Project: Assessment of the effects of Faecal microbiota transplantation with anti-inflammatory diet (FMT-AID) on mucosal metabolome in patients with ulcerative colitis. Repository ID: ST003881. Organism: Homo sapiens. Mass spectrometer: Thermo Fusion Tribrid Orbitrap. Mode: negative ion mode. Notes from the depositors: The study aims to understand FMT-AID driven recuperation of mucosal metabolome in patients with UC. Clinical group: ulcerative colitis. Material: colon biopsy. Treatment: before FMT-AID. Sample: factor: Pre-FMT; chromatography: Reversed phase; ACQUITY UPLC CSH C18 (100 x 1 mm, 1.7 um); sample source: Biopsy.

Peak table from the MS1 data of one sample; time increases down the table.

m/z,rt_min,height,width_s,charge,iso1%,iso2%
259.028,8.79,2.0e4,52,-,-,-
255.124,8.79,2.0e4,42,-,-,-
478.295,8.79,1.6e4,82,-,-,-
768.354,8.79,1.4e4,9,-,-,-
229.012,8.79,1.3e4,38,-,-,-
178.051,8.82,4.8e4,14,-,-,-
171.103,8.85,1.1e5,12,-,-,-
140.986,8.85,7.8e4,228,-,-,-
102.933,8.85,2.5e4,121,-,-,-
289.156,8.85,2.4e4,7,-,-,-
135.045,8.85,1.7e4,33,-,-,-
207.968,8.85,1.5e4,177,-,-,-
267.124,8.85,1.4e4,14,-,-,-
281.097,8.85,1.4e4,9,-,-,-
422.183,8.88,2.0e5,7,-,-,-
491.139,8.88,8.4e4,7,-,-,-
395.164,8.88,6.7e4,7,-,-,-
146.923,8.88,5.5e4,152,-,-,-
223.096,8.88,5.0e4,9,-,-,-
253.145,8.88,4.1e4,7,-,-,-
207.066,8.88,2.9e4,10,-,-,-
197.963,8.88,1.5e4,89,-,-,-
387.115,8.88,1.3e4,50,-,-,-
91.005,8.88,1.3e4,14,-,-,-
213.113,8.91,1.1e5,10,-,-,-
293.161,8.91,8.6e4,10,-,-,-
316.948,8.91,7.3e4,71,-,-,-
257.166,8.91,5.2e4,10,-,-,-
265.108,8.91,4.1e4,10,-,-,-
364.126,8.91,3.9e4,212,-,-,-
215.922,8.91,3.9e4,56,-,-,-
244.002,8.91,3.3e4,7,-,-,-
302.144,8.91,2.8e4,7,-,-,-
379.188,8.91,2.8e4,10,-,-,-
257.049,8.91,2.4e4,56,-,-,-
306.920,8.91,2.2e4,57,-,-,-
396.892,8.91,1.8e4,56,-,-,-
452.924,8.91,1.7e4,54,-,-,-
185.911,8.91,1.7e4,42,-,-,-
192.929,8.93,1.1e5,247,-,-,-
194.924,8.93,4.6e4,237,-,-,-
340.134,8.93,3.1e4,7,-,-,-
101.941,8.93,2.2e4,64,-,-,-
708.190,8.93,1.9e4,14,-,-,-
438.980,8.93,1.6e4,56,-,-,-
172.958,8.93,1.6e4,188,-,-,-
299.027,8.93,1.4e4,7,-,-,-
100.935,8.93,1.2e4,23,-,-,-
313.120,8.96,8.0e4,9,-,-,-
409.224,8.96,3.3e4,16,-,-,-
163.040,8.96,3.2e4,77,-,-,-
413.219,8.96,3.1e4,14,-,-,-
257.819,8.96,2.8e4,40,-,-,-
403.198,8.96,2.3e4,7,-,-,-
237.077,8.96,1.7e4,7,-,-,-
197.020,8.96,1.6e4,7,-,-,-
430.209,8.96,1.3e4,7,-,-,-
196.061,8.96,1.3e4,14,-,-,-
223.098,8.99,1.8e5,7,-,-,-
424.199,8.99,1.1e5,7,-,-,-
397.179,8.99,1.0e5,7,-,-,-
493.154,8.99,8.1e4,7,-,-,-
411.240,8.99,4.1e4,23,-,-,-
309.171,8.99,3.8e4,9,-,-,-
328.904,8.99,3.4e4,85,-,-,-
291.172,8.99,3.2e4,7,-,-,-
472.238,8.99,3.1e4,17,-,-,-
343.113,8.99,3.1e4,7,-,-,-
384.936,8.99,2.7e4,49,-,-,-
257.140,8.99,2.4e4,68,-,-,-
207.012,8.99,2.4e4,75,-,-,-
343.213,8.99,2.3e4,28,-,-,-
191.919,8.99,2.2e4,36,-,-,-
345.229,8.99,1.2e4,7,-,-,-
159.947,8.99,1.2e4,14,-,-,-
129.056,9.02,1.2e5,178,-,-,-
259.182,9.02,6.7e4,7,-,-,-
269.140,9.02,3.5e4,24,-,-,-
413.255,9.02,3.3e4,21,-,-,-
302.198,9.02,3.1e4,10,-,-,-
381.204,9.02,2.8e4,7,-,-,-
255.822,9.02,2.6e4,52,-,-,-
445.245,9.02,1.7e4,35,-,-,-
197.118,9.02,1.5e4,17,-,-,-
365.198,9.02,1.4e4,19,-,-,-
142.929,9.02,1.4e4,17,-,-,-
663.319,9.05,4.8e4,9,-,-,-
260.917,9.05,4.0e4,245,-,-,-
183.103,9.05,2.7e4,16,-,-,-
189.932,9.05,2.5e4,256,-,-,-
259.119,9.05,1.3e4,7,-,-,-
159.103,9.08,2.3e5,9,-,-,-
253.108,9.08,1.5e5,9,-,-,-
154.990,9.08,1.4e5,9,-,-,-
240.052,9.08,1.3e5,12,1,11,-
450.208,9.08,6.4e4,7,-,-,-
225.113,9.08,5.3e4,12,-,-,-
209.082,9.08,4.9e4,7,-,-,-
156.988,9.08,4.8e4,9,-,-,-
287.150,9.08,4.3e4,9,-,-,-
262.912,9.08,1.7e4,221,-,-,-
541.267,9.08,1.5e4,7,-,-,-
368.217,9.08,1.4e4,7,-,-,-
330.900,9.08,1.4e4,57,-,-,-
301.166,9.08,1.3e4,9,-,-,-
269.176,9.08,1.3e4,7,-,-,-
272.187,9.11,1.5e5,7,-,-,-
469.246,9.11,5.2e4,7,-,-,-
283.155,9.11,4.0e4,14,-,-,-
404.266,9.11,2.9e4,7,-,-,-
166.051,9.11,2.7e4,14,-,-,-
215.051,9.14,7.7e4,9,-,-,-
385.224,9.14,6.4e4,7,-,-,-
120.012,9.14,5.5e4,10,-,-,-
417.214,9.14,5.0e4,9,-,-,-
299.031,9.14,2.1e4,21,-,-,-
116.931,9.14,2.0e4,47,-,-,-
465.319,9.14,1.3e4,19,-,-,-
401.089,9.17,8.3e4,9,-,-,-
223.134,9.17,5.2e4,7,-,-,-
819.384,9.17,4.3e4,9,1,46,-
235.098,9.17,3.4e4,9,-,-,-
164.072,9.17,2.3e4,180,-,-,-
463.303,9.17,1.5e4,29,-,-,-
191.932,9.17,1.5e4,10,-,-,-
222.077,9.17,1.5e4,40,-,-,-
173.118,9.19,1.9e5,9,-,-,-
640.292,9.19,6.8e4,12,1,38,-
325.167,9.19,3.6e4,30,-,-,-
294.049,9.19,3.5e4,5,-,-,-
267.088,9.19,3.2e4,9,-,-,-
271.156,9.19,3.1e4,21,-,-,-
148.919,9.19,2.3e4,226,-,-,-
255.073,9.19,2.3e4,9,-,-,-
224.057,9.19,1.5e4,7,-,-,-
289.070,9.22,8.0e4,9,-,-,-
237.114,9.22,8.0e4,7,-,-,-
185.118,9.22,6.3e4,12,-,-,-
211.134,9.22,5.2e4,10,-,-,-
316.213,9.22,3.9e4,10,-,-,-
197.020,9.22,2.1e4,10,-,-,-
331.192,9.22,1.9e4,7,-,-,-
344.158,9.22,1.5e4,35,-,-,-
253.145,9.25,2.3e5,14,1,13,-
241.145,9.25,8.8e4,10,-,-,-
225.150,9.25,6.9e4,7,-,-,-
199.134,9.25,6.8e4,9,-,-,-
415.271,9.25,4.5e4,7,-,-,-
273.081,9.25,2.2e4,77,-,-,-
227.129,9.28,2.1e5,10,1,11,-
399.203,9.28,1.8e5,7,1,21,-
187.134,9.28,1.7e5,9,-,-,-
431.230,9.28,1.3e5,9,-,-,-
289.106,9.28,1.2e5,7,-,-,-
437.217,9.28,9.8e4,9,-,-,-
169.087,9.28,9.4e4,14,-,-,-
367.213,9.28,8.2e4,23,-,-,-
221.118,9.28,7.2e4,7,-,-,-
462.300,9.28,5.5e4,43,-,-,-
197.808,9.28,4.8e4,49,-,-,-
307.022,9.28,4.5e4,19,-,-,-
409.224,9.28,3.8e4,10,-,-,-
353.198,9.28,3.8e4,7,-,-,-
195.811,9.28,3.8e4,45,-,-,-
389.175,9.28,3.4e4,10,-,-,-
153.869,9.28,3.1e4,16,-,-,-
297.170,9.28,3.0e4,7,-,-,-
259.155,9.28,2.4e4,9,-,-,-
273.171,9.28,2.3e4,23,-,-,-
221.987,9.28,2.3e4,91,-,-,-
199.805,9.28,2.2e4,45,-,-,-
449.128,9.28,2.1e4,9,-,-,-
203.129,9.28,2.0e4,23,-,-,-
285.171,9.28,1.5e4,40,-,-,-
210.077,9.28,1.4e4,12,-,-,-
380.222,9.31,1.5e5,5,-,-,-
407.241,9.31,1.5e5,5,-,-,-
294.185,9.31,1.2e5,5,-,-,-
393.229,9.31,7.8e4,16,1,26,-
136.892,9.31,7.7e4,47,-,-,-
411.240,9.31,5.6e4,10,-,-,-
405.206,9.31,5.1e4,10,-,-,-
432.225,9.31,3.3e4,12,-,-,-
371.244,9.31,3.3e4,14,-,-,-
412.199,9.31,3.1e4,9,-,-,-
135.895,9.31,2.9e4,45,-,-,-
208.922,9.31,2.6e4,61,-,-,-
155.866,9.31,2.1e4,17,-,-,-
391.214,9.31,2.0e4,10,-,-,-
345.229,9.31,1.9e4,14,-,-,-
451.232,9.31,1.4e4,16,-,-,-
658.174,9.34,2.0e5,9,1,37,-
383.245,9.34,1.6e5,16,1,19,-
682.151,9.34,1.4e5,9,1,38,-
650.141,9.34,1.2e5,9,1,38,31
728.157,9.34,7.9e4,9,1,41,-
449.277,9.34,4.7e4,10,-,-,-
73.353,9.34,4.4e4,7,-,-,-
668.172,9.34,4.3e4,7,-,-,-
309.175,9.34,2.7e4,23,-,-,-
